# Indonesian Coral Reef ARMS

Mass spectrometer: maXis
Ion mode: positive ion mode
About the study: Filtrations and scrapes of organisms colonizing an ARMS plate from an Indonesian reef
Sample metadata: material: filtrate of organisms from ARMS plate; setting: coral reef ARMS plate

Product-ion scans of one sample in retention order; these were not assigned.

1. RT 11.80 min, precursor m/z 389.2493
ions = [(389.247,999),(387.237,197),(373.228,53),(371.377,43),(363.260,47),(329.191,66),(291.152,45),(287.142,52),(275.162,42),(261.151,58),(251.128,44),(249.097,43),(235.131,42),(233.109,49),(223.091,43),(223.052,50),(193.090,52),(183.103,53),(172.113,44),(141.056,51),(123.080,49),(123.038,62)]

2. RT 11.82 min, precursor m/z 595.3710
ions = [(593.452,429),(593.376,999),(592.911,300),(592.567,546),(569.354,325),(558.544,411),(538.608,497),(533.423,294),(475.291,325),(461.353,300),(371.235,307),(371.182,307),(366.903,319),(335.206,300),(321.206,313),(301.167,294),(295.155,386),(281.173,343),(254.275,325),(249.107,300),(207.132,337),(163.082,368)]

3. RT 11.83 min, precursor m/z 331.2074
ions = [(331.209,999),(329.199,69),(273.139,80),(272.147,73),(271.120,62),(263.120,135),(261.069,107),(241.264,71),(204.108,64),(195.104,87),(191.072,82),(162.134,80),(159.117,76),(142.888,78),(137.102,80),(136.120,75),(135.087,66),(121.094,71),(116.990,89),(113.065,64),(91.052,80),(86.041,76)]

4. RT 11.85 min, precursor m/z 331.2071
ions = [(331.211,999),(329.195,159),(329.167,97),(314.172,74),(308.102,97),(301.155,131),(273.162,79),(271.209,79),(271.120,92),(262.850,104),(240.272,67),(233.141,99),(215.067,117),(208.944,74),(187.041,119),(177.121,89),(163.101,141),(161.058,79),(135.080,99),(135.006,99),(120.937,149),(112.045,94)]

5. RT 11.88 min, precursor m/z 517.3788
ions = [(515.439,999),(515.389,492),(515.357,497),(515.304,430),(514.287,328),(497.285,333),(455.218,271),(451.281,282),(449.295,348),(448.322,277),(447.301,533),(417.355,277),(375.320,256),(279.162,251),(273.138,251),(270.318,400),(264.126,266),(226.944,297),(219.101,379),(123.117,271),(123.082,261),(123.038,364)]

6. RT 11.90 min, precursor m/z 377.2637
ions = [(375.240,999),(359.227,269),(331.231,329),(319.178,281),(263.165,275),(263.128,317),(251.124,245),(231.086,245),(209.147,305),(207.097,502),(201.137,335),(199.093,245),(197.071,263),(193.088,311),(191.098,251),(179.099,293),(125.093,335),(125.015,251),(123.139,353),(123.075,269),(123.040,251),(120.080,269)]

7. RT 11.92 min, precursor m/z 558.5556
ions = [(558.555,999),(556.538,399),(556.363,460),(555.454,280),(555.371,245),(497.406,302),(491.278,267),(490.377,350),(489.379,280),(420.219,267),(403.292,337),(399.241,228),(375.204,329),(373.067,232),(335.181,237),(317.173,372),(233.146,223),(226.949,403),(218.919,298),(216.916,394),(141.087,237),(134.998,237)]

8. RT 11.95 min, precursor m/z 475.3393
ions = [(475.340,999),(473.486,241),(473.392,984),(473.316,939),(473.247,432),(473.203,361),(387.292,412),(363.236,241),(347.171,261),(345.175,246),(343.222,391),(334.203,246),(313.909,306),(307.148,241),(285.127,296),(263.126,266),(165.096,266),(155.067,457),(148.084,256),(135.000,371),(123.044,271),(116.053,281)]

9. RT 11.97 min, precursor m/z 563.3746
ions = [(563.374,999),(561.417,139),(561.368,275),(560.532,116),(497.357,82),(495.238,79),(461.365,83),(454.503,78),(417.324,100),(415.387,76),(409.337,76),(387.320,78),(379.262,81),(291.233,72),(289.146,72),(282.309,74),(263.122,81),(245.903,79),(237.111,72),(226.949,563),(158.963,266),(90.975,76)]

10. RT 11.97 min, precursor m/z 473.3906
ions = [(473.397,999),(471.421,180),(471.361,322),(471.296,261),(439.744,183),(417.369,227),(415.355,176),(411.139,183),(401.175,180),(396.199,176),(361.229,183),(333.196,173),(319.100,176),(287.152,173),(285.797,203),(279.114,173),(271.099,180),(233.082,193),(231.068,190),(172.113,190),(128.145,169),(107.084,169)]

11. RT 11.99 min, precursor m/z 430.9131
ions = [(429.318,228),(429.282,180),(429.239,153),(428.305,128),(386.222,128),(319.215,164),(295.188,197),(293.181,136),(290.172,125),(237.098,136),(226.951,308),(219.126,125),(191.033,128),(179.102,136),(177.089,130),(169.121,128),(161.088,133),(158.960,999),(149.021,133),(123.043,136),(107.043,136),(90.974,139)]

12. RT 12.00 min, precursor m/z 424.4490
ions = [(424.445,999),(422.268,249),(375.204,144),(365.198,140),(357.273,140),(334.140,169),(333.235,153),(323.304,144),(315.068,147),(309.165,140),(296.184,147),(279.165,166),(256.257,156),(200.196,160),(181.089,182),(177.163,140),(173.167,179),(172.168,393),(158.963,144),(141.954,179),(137.134,140),(123.042,160)]

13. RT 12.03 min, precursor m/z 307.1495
ions = [(305.153,999),(273.129,344),(264.232,289),(248.099,300),(247.169,389),(239.224,611),(221.847,355),(212.239,655),(210.113,611),(196.973,433),(193.107,644),(186.094,511),(178.987,366),(173.096,566),(149.128,500),(138.084,155),(134.091,488),(118.964,244),(87.874,222)]

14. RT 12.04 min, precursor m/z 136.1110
ions = [(123.086,195),(122.111,138),(122.094,159),(122.038,65),(121.090,999),(120.080,275),(119.056,156),(106.063,192),(106.043,119),(105.037,224),(74.030,116)]

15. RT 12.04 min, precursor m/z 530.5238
ions = [(530.527,999),(528.550,883),(527.440,485),(473.388,660),(390.392,572),(357.285,475),(334.199,504),(323.247,466),(304.129,611),(291.161,495),(275.166,602),(263.126,485),(243.117,504),(235.050,485),(226.952,689),(213.111,475),(193.087,504),(177.010,456),(165.087,524),(158.964,543),(147.041,504),(136.041,543)]

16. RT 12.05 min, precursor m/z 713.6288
ions = [(713.632,999),(711.629,509),(711.567,304),(710.663,299),(710.620,358),(671.395,323),(642.192,250),(628.520,240),(475.297,284),(459.356,255),(445.022,269),(441.251,240),(413.077,299),(400.233,284),(397.193,264),(361.277,264),(293.178,264),(242.933,309),(226.953,994),(150.129,264),(150.102,245),(99.078,255)]

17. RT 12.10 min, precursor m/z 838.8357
ions = [(836.573,108),(644.685,102),(634.876,100),(567.890,147),(527.261,114),(523.604,110),(522.603,162),(498.898,363),(496.960,97),(466.301,106),(452.323,99),(430.914,999),(419.307,95),(362.929,647),(361.163,114),(325.175,108),(307.003,99),(301.193,114),(227.955,104),(226.946,446),(223.092,143),(167.098,118)]

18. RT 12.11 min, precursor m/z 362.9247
ions = [(361.267,999),(361.223,462),(361.120,173),(305.127,182),(304.135,143),(303.171,107),(292.114,118),(277.183,114),(271.165,127),(267.136,116),(265.140,175),(265.093,114),(249.198,137),(249.138,109),(226.949,191),(221.127,107),(207.132,107),(193.079,218),(165.076,109),(165.051,123),(159.962,152),(158.963,851)]

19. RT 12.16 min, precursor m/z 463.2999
ions = [(463.293,999),(461.349,376),(461.335,174),(461.270,416),(443.343,207),(425.299,127),(405.172,187),(403.285,149),(395.159,122),(393.182,134),(389.247,182),(371.278,122),(345.178,147),(291.153,145),(240.269,138),(207.094,160),(197.049,151),(179.100,151),(165.049,116),(123.078,136),(123.038,265),(109.103,116)]

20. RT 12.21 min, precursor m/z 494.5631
ions = [(494.560,999),(492.808,44),(492.348,41),(492.310,70),(491.313,83),(479.276,41),(427.309,73),(425.281,69),(392.133,42),(301.180,46),(293.133,41),(289.056,53),(271.128,46),(251.115,62),(237.146,44),(226.940,46),(179.064,40),(177.082,44),(158.961,132),(149.132,50),(123.039,44),(111.041,44)]

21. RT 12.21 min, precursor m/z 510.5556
ions = [(510.558,683),(508.572,999),(508.336,191),(508.324,384),(507.333,305),(507.263,191),(470.377,157),(466.528,211),(465.512,233),(464.515,794),(457.358,384),(456.358,282),(258.302,148),(256.260,230),(254.278,410),(251.089,148),(238.119,176),(205.051,148),(187.073,248),(153.088,148),(138.138,162),(124.084,174)]

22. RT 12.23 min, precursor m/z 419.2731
ions = [(417.388,354),(417.352,999),(417.319,935),(417.281,406),(401.349,561),(376.196,406),(375.262,406),(363.314,348),(361.297,419),(349.274,509),(323.294,335),(323.222,329),(270.095,432),(265.172,387),(249.210,509),(237.137,425),(221.081,322),(177.118,354),(165.110,374),(153.068,470),(151.165,329),(95.094,522)]

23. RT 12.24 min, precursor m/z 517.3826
ions = [(517.381,670),(515.613,310),(515.513,817),(515.477,999),(515.442,476),(515.344,364),(510.802,221),(473.435,201),(447.426,201),(431.409,205),(377.282,256),(363.223,364),(361.279,194),(347.290,321),(317.254,232),(282.174,197),(263.156,298),(247.203,225),(226.976,302),(168.089,205),(165.075,209),(122.116,201)]

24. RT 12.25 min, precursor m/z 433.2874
ions = [(431.403,339),(431.369,565),(431.319,554),(385.336,185),(379.304,177),(379.202,215),(376.263,196),(375.263,302),(374.273,234),(373.259,279),(347.295,445),(343.241,181),(322.211,192),(319.217,207),(307.159,177),(277.175,185),(262.192,185),(226.981,313),(193.120,189),(177.155,207),(167.087,219),(158.982,999)]

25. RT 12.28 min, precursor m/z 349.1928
ions = [(347.202,464),(347.172,999),(319.149,535),(301.169,559),(293.145,523),(293.110,476),(291.145,511),(289.154,595),(258.132,476),(250.978,702),(235.090,523),(227.025,559),(217.037,464),(213.004,500),(193.090,559),(180.074,452),(177.082,547),(161.112,535),(156.072,476),(123.037,464),(121.060,583),(107.084,523)]

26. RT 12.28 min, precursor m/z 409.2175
ions = [(407.303,440),(407.237,999),(407.200,360),(352.138,285),(347.259,546),(347.171,385),(341.159,335),(319.220,391),(309.172,348),(277.095,298),(276.092,304),(264.195,329),(235.124,527),(228.223,304),(207.102,279),(193.075,298),(191.114,279),(163.071,304),(149.083,410),(145.098,341),(132.988,279),(123.035,279)]

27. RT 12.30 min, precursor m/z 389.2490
ions = [(389.246,999),(387.235,125),(373.180,47),(350.822,40),(345.919,53),(335.213,40),(333.209,40),(320.164,45),(303.214,40),(287.163,52),(273.934,44),(264.179,40),(256.147,40),(252.131,42),(251.118,75),(249.106,45),(228.094,43),(215.117,42),(204.109,47),(183.094,43),(161.050,39),(97.063,39)]

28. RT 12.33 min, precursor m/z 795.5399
ions = [(795.547,999),(793.716,307),(793.672,352),(793.657,211),(793.520,328),(792.801,211),(792.620,282),(792.577,257),(591.529,207),(522.595,261),(445.081,220),(344.905,211),(319.152,216),(301.159,199),(267.121,211),(243.942,220),(241.177,199),(226.950,274),(158.961,307),(151.155,245),(136.116,261),(130.155,473)]

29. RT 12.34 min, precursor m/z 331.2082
ions = [(331.205,999),(329.204,101),(328.186,63),(292.160,56),(274.213,90),(273.182,126),(271.189,74),(271.156,99),(263.128,81),(261.075,115),(259.152,79),(238.735,137),(206.085,79),(175.066,124),(171.078,115),(168.064,77),(135.986,92),(134.061,99),(133.104,126),(124.116,142),(123.076,110),(107.007,88)]

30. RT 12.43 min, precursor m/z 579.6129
ions = [(577.613,215),(577.369,349),(577.363,423),(553.259,215),(524.468,193),(522.599,249),(521.580,382),(520.581,999),(492.559,267),(391.301,212),(389.189,200),(362.932,323),(323.187,394),(296.340,200),(283.317,282),(282.311,728),(269.096,193),(242.937,193),(242.916,193),(199.041,208),(158.959,200),(125.096,193)]

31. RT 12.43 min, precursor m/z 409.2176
ions = [(407.320,293),(407.230,999),(393.106,356),(389.264,363),(382.208,321),(359.188,307),(351.187,307),(335.182,685),(311.192,286),(309.222,363),(307.083,384),(291.195,286),(291.157,370),(283.067,363),(265.091,335),(251.132,328),(235.139,552),(187.232,321),(158.961,335),(125.091,314),(121.099,391),(107.083,286)]

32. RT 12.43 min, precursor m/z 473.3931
ions = [(473.392,999),(471.353,540),(471.305,635),(457.328,421),(424.251,320),(417.288,314),(415.345,390),(411.326,327),(403.096,327),(385.223,314),(337.131,339),(320.238,314),(305.206,434),(303.117,320),(289.194,314),(219.103,346),(207.190,320),(198.250,327),(172.113,766),(135.003,314),(134.103,339),(132.985,553)]

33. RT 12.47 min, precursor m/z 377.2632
ions = [(375.237,999),(375.141,181),(361.255,181),(321.162,193),(320.182,189),(319.160,185),(317.172,205),(315.186,181),(309.130,181),(303.194,189),(289.239,173),(279.124,205),(277.150,250),(275.194,201),(263.084,250),(259.173,205),(231.065,173),(191.064,201),(179.098,226),(175.028,181),(164.077,193),(106.952,181)]

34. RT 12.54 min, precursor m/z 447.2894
ions = [(447.291,999),(445.360,197),(445.324,161),(445.268,279),(433.216,59),(413.264,56),(389.214,57),(388.288,75),(368.215,64),(334.186,67),(317.173,61),(286.959,62),(275.115,61),(251.837,54),(235.122,82),(209.072,56),(203.098,56),(188.982,116),(179.106,59),(111.113,54),(106.952,72),(90.975,55)]

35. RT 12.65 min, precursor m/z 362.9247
ions = [(361.269,999),(361.229,831),(361.168,243),(345.207,139),(306.184,126),(301.138,132),(299.192,121),(297.144,132),(295.161,121),(268.964,124),(265.141,178),(263.206,126),(261.145,142),(237.111,157),(226.949,160),(210.082,134),(193.080,227),(179.099,163),(167.069,132),(158.963,798),(121.107,142),(90.974,201)]

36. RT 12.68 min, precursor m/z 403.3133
ions = [(401.261,588),(401.219,612),(361.276,379),(347.247,532),(347.189,572),(331.204,701),(329.188,467),(319.163,500),(315.232,379),(315.164,395),(313.192,395),(312.193,387),(279.312,451),(273.160,403),(263.128,999),(237.188,379),(214.134,475),(199.004,379),(197.102,395),(159.107,475),(123.049,508),(114.091,427)]

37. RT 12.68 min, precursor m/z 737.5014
ions = [(737.502,999),(735.465,326),(734.491,176),(683.701,209),(641.853,155),(522.584,224),(510.550,185),(480.531,168),(438.291,155),(430.916,251),(381.194,165),(363.277,155),(340.347,161),(319.220,230),(317.206,159),(309.169,251),(294.939,215),(230.148,161),(226.949,392),(193.933,170),(125.098,170),(122.091,218)]

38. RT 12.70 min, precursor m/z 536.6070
ions = [(536.610,999),(534.674,103),(534.554,105),(534.423,122),(534.334,122),(533.420,134),(533.345,151),(533.313,149),(520.579,128),(505.294,105),(476.283,132),(464.542,106),(335.221,153),(333.175,106),(286.310,163),(284.298,110),(283.314,126),(282.323,172),(270.317,103),(251.120,165),(237.099,151),(165.090,106)]

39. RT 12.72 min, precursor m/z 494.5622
ions = [(494.565,999),(491.370,116),(491.320,107),(475.189,83),(436.498,75),(427.319,77),(401.194,83),(359.215,114),(338.880,75),(308.232,78),(305.206,80),(299.200,77),(272.292,78),(249.111,75),(243.944,78),(226.951,93),(222.976,84),(211.079,75),(209.086,80),(194.124,83),(158.965,193),(90.978,81)]

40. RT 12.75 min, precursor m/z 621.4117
ions = [(621.415,999),(619.832,126),(619.516,116),(619.467,135),(619.402,305),(617.901,143),(565.420,126),(547.327,138),(503.396,116),(473.280,131),(421.215,119),(351.178,135),(333.220,116),(309.133,174),(291.126,116),(282.310,324),(254.280,184),(235.132,121),(227.753,145),(226.953,401),(215.122,116),(106.949,131)]

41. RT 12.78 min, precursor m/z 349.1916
ions = [(347.291,437),(347.244,999),(347.195,458),(347.106,448),(333.262,489),(319.213,489),(289.176,416),(283.213,510),(281.127,583),(261.141,427),(254.271,385),(237.102,489),(236.134,395),(235.163,448),(233.104,385),(229.767,510),(221.098,458),(206.902,416),(204.126,385),(197.045,385),(191.089,520),(121.109,448)]

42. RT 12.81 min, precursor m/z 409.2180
ions = [(407.381,279),(407.282,999),(407.258,349),(349.297,267),(343.171,320),(321.225,325),(263.196,267),(251.157,290),(242.099,261),(223.121,308),(211.164,267),(211.106,290),(210.098,395),(207.082,395),(193.094,279),(180.132,360),(167.081,261),(166.105,314),(158.974,273),(135.015,261),(121.078,325),(111.018,320)]

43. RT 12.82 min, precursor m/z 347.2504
ions = [(345.168,637),(331.164,689),(291.225,861),(289.187,861),(279.182,913),(275.126,999),(273.179,706),(257.135,637),(256.162,706),(250.158,878),(245.115,672),(244.113,689),(235.126,655),(233.113,637),(205.118,741),(199.887,775),(183.072,741),(173.125,672),(163.070,844),(158.962,827),(138.089,792),(123.076,861)]

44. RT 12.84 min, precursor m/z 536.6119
ions = [(536.613,999),(534.502,84),(534.338,97),(533.333,87),(520.574,215),(478.537,156),(477.374,84),(432.247,84),(403.214,92),(399.279,91),(296.168,91),(286.307,126),(282.311,196),(279.148,126),(279.118,140),(270.227,83),(263.129,154),(256.264,181),(226.961,81),(205.084,91),(175.035,81),(169.049,94)]

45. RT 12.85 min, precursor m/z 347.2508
ions = [(345.212,652),(345.179,999),(331.188,666),(301.172,416),(292.222,514),(291.165,527),(290.971,458),(290.140,527),(287.120,569),(279.908,610),(273.177,694),(263.119,472),(261.198,527),(214.010,583),(209.074,610),(201.170,541),(197.109,624),(195.057,430),(189.091,430),(132.988,514),(123.080,597),(123.043,527)]

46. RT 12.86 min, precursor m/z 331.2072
ions = [(331.205,999),(329.195,103),(316.185,97),(315.160,122),(314.168,117),(301.161,89),(289.176,105),(286.222,105),(273.142,97),(267.116,94),(259.123,92),(254.057,89),(240.277,94),(237.144,114),(236.155,86),(224.195,111),(181.075,125),(139.071,122),(130.959,92),(123.077,122),(123.035,89),(108.082,166)]

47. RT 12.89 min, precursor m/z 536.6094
ions = [(536.612,999),(534.553,94),(534.346,144),(533.857,91),(533.336,150),(520.582,133),(496.256,162),(495.259,163),(474.311,90),(438.311,94),(342.866,90),(286.307,155),(284.320,86),(282.313,120),(270.317,102),(249.186,88),(237.113,125),(183.057,93),(158.958,146),(139.036,94),(137.055,90),(121.048,86)]

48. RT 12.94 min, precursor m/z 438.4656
ions = [(438.462,999),(436.301,96),(398.740,74),(371.075,76),(370.366,91),(361.162,76),(358.787,82),(317.206,72),(307.154,87),(296.728,72),(269.130,77),(249.105,87),(233.119,87),(216.924,74),(195.067,95),(191.101,77),(186.180,85),(173.015,74),(161.126,107),(158.961,125),(133.088,76),(123.042,90)]

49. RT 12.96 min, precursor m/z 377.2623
ions = [(375.319,407),(375.292,240),(375.243,999),(343.143,240),(336.140,257),(319.214,257),(306.183,273),(263.155,435),(262.150,279),(261.107,229),(249.170,240),(246.073,285),(232.129,279),(207.128,229),(203.187,268),(203.105,251),(199.074,234),(175.029,285),(165.084,296),(157.059,273),(107.054,262),(95.049,257)]

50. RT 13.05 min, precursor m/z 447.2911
ions = [(447.291,999),(445.361,246),(445.331,139),(445.281,127),(445.254,147),(389.266,61),(387.276,55),(387.251,53),(387.218,48),(373.314,62),(357.240,51),(321.239,48),(304.195,48),(289.183,53),(243.066,59),(243.029,76),(209.076,47),(207.098,48),(178.986,50),(174.995,49),(158.961,75),(116.090,50)]

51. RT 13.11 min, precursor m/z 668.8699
ions = [(666.708,625),(604.662,478),(604.520,452),(603.508,426),(600.446,478),(600.392,469),(529.839,426),(518.978,417),(498.901,426),(462.987,417),(430.918,599),(375.269,417),(368.987,469),(364.205,426),(362.925,565),(293.128,443),(283.320,417),(249.182,452),(247.090,426),(226.948,999),(208.954,452),(203.178,408)]

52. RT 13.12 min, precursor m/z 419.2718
ions = [(419.276,999),(417.259,205),(417.184,126),(416.246,140),(400.242,151),(373.288,148),(373.234,128),(305.217,148),(305.140,126),(263.135,157),(259.175,128),(224.149,126),(221.114,126),(216.079,126),(190.984,146),(183.093,131),(169.010,134),(158.965,205),(157.067,131),(140.080,134),(127.040,146),(95.942,140)]

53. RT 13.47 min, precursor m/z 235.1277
ions = [(225.054,418),(187.124,400),(182.963,381),(181.888,445),(175.070,363),(171.119,445),(169.918,390),(168.980,336),(156.959,372),(151.005,336),(150.121,409),(146.967,336),(140.958,363),(134.003,354),(133.957,354),(132.955,363),(121.026,427),(120.956,999),(119.082,490),(115.954,481),(112.992,345),(92.057,354)]

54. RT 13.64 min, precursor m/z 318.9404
ions = [(290.952,148),(266.973,156),(264.995,173),(259.138,152),(246.980,493),(236.987,243),(235.950,169),(229.001,226),(228.968,999),(228.913,230),(227.116,214),(226.939,148),(226.873,193),(219.122,152),(208.981,160),(197.998,160),(191.104,169),(190.969,218),(188.992,201),(171.124,230),(164.920,181),(130.997,185)]

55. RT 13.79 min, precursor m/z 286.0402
ions = [(246.050,330),(245.929,358),(198.924,385),(194.984,440),(193.999,385),(193.932,247),(192.102,302),(178.949,449),(168.924,779),(167.020,440),(166.982,312),(164.981,376),(163.983,495),(160.021,330),(158.900,348),(149.009,486),(131.000,999),(122.123,275),(121.030,495),(110.939,367),(107.082,330),(102.975,586)]

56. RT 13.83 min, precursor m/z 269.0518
ions = [(205.029,133),(197.991,163),(195.938,133),(194.920,146),(186.972,156),(177.010,176),(174.892,160),(156.962,163),(151.970,130),(142.079,127),(133.034,130),(133.005,153),(132.004,156),(131.000,999),(121.000,143),(116.985,127),(115.980,143),(114.002,206),(112.988,400),(105.074,216),(100.987,127),(87.934,166)]

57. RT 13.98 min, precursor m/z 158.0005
ions = [(149.011,303),(134.938,333),(131.005,200),(124.993,414),(124.975,340),(116.978,303),(115.003,348),(112.027,999),(110.006,178),(106.990,333),(106.961,363)]
